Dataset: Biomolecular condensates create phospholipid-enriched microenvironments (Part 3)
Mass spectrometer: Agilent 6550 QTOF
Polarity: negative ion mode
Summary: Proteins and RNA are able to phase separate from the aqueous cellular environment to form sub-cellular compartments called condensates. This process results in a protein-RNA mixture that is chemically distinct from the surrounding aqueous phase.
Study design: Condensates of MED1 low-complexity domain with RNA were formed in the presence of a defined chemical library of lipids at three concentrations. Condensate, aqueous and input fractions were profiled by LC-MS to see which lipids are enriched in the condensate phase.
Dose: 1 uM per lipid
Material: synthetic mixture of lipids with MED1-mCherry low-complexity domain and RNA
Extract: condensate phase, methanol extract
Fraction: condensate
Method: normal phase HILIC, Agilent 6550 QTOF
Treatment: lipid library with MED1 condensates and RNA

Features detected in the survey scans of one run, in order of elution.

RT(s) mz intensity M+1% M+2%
1567 351.046 1.3e4 - -
1567 100.012 9.1e3 - -
1567 971.198 9.0e3 - -
1567 251.014 7.3e3 - -
1568 326.991 1.2e4 - -
1568 153.016 7.3e3 - -
1568 285.990 7.0e3 - -
1569 295.011 1.0e4 - -
1569 212.137 9.2e3 - -
1569 949.216 8.0e3 - -
1570 103.023 1.8e4 - -
1570 161.936 9.0e3 - -
1570 157.061 8.8e3 - -
1571 622.132 1.4e4 - -
1571 87.008 9.1e3 - -
1572 355.026 1.2e4 - -
1572 287.033 8.9e3 - -
1572 376.986 8.6e3 - -
1572 358.999 8.3e3 - -
1572 333.037 7.4e3 - -
1573 132.014 8.0e3 - -
1573 431.090 7.7e3 - -
1574 350.052 1.6e4 - -
1574 383.206 1.2e4 - -
1574 145.014 1.0e4 - -
1574 102.006 8.3e3 - -
1574 153.011 7.6e3 - -
1574 285.170 7.5e3 - -
1575 295.181 8.8e3 - -
1575 464.116 8.1e3 - -
1575 348.057 7.6e3 - -
1576 957.183 1.7e4 - -
1576 332.041 1.2e4 - -
1576 259.002 9.4e3 - -
1576 281.040 8.4e3 - -
1577 157.088 1.2e4 - -
1577 202.999 8.8e3 - -
1577 420.110 8.1e3 - -
1578 303.054 1.7e4 - -
1578 289.031 9.0e3 - -
1579 173.027 1.9e4 - -
1579 287.036 9.4e3 - -
1579 249.036 8.7e3 - -
1580 463.117 9.4e3 - -
1581 259.079 8.7e3 - -
1582 120.035 1.5e4 - -
1582 205.024 1.1e4 - -
1583 308.044 1.6e4 - -
1586 207.010 1.2e4 - -
1586 209.154 1.2e4 - -
1586 154.063 1.0e4 - -
1586 417.074 8.4e3 - -
1587 326.992 1.3e4 - -
1587 650.102 9.8e3 - -
1587 113.989 9.2e3 - -
1590 230.988 9.4e3 - -
1591 147.030 8.6e3 - -
1592 641.152 1.9e4 - -
1593 223.013 9.4e3 - -
1593 161.020 8.2e3 - -
1594 203.946 9.2e3 - -
1596 231.140 9.3e3 - -
1598 288.034 1.2e4 - -
1598 180.990 1.1e4 - -
1598 936.204 9.4e3 - -
1598 445.106 8.4e3 - -
1599 130.994 2.0e4 - -
1599 75.009 1.5e4 - -
1599 206.015 1.0e4 - -
1599 295.010 8.5e3 - -
1600 239.032 1.6e4 - -
1600 208.142 1.6e4 - -
1600 230.988 8.3e3 - -
1601 237.059 3.8e4 - -
1604 237.035 2.1e4 - -
1604 176.999 1.2e4 - -
1604 187.096 1.1e4 - -
1606 147.030 9.2e3 - -
1607 177.017 1.9e4 - -
1608 308.194 1.2e4 - -
1610 185.155 1.4e4 - -
1610 276.168 1.1e4 - -
1610 142.994 1.1e4 - -
1611 308.999 1.2e4 - -
1612 208.995 1.2e4 - -
1614 416.199 1.0e4 - -
1615 141.092 1.2e4 - -
1617 633.186 1.4e4 - -
1618 335.045 1.5e4 - -
1618 463.116 1.0e4 - -
1619 202.999 9.8e3 - -
1621 295.156 1.5e4 - -
1622 237.055 3.8e4 - -
1622 347.003 1.3e4 - -
1622 933.242 1.2e4 - -
1624 146.013 1.8e4 - -
1626 341.009 1.5e4 - -
1627 289.239 1.2e4 - -
1628 176.021 1.6e4 - -
1628 132.036 1.1e4 - -
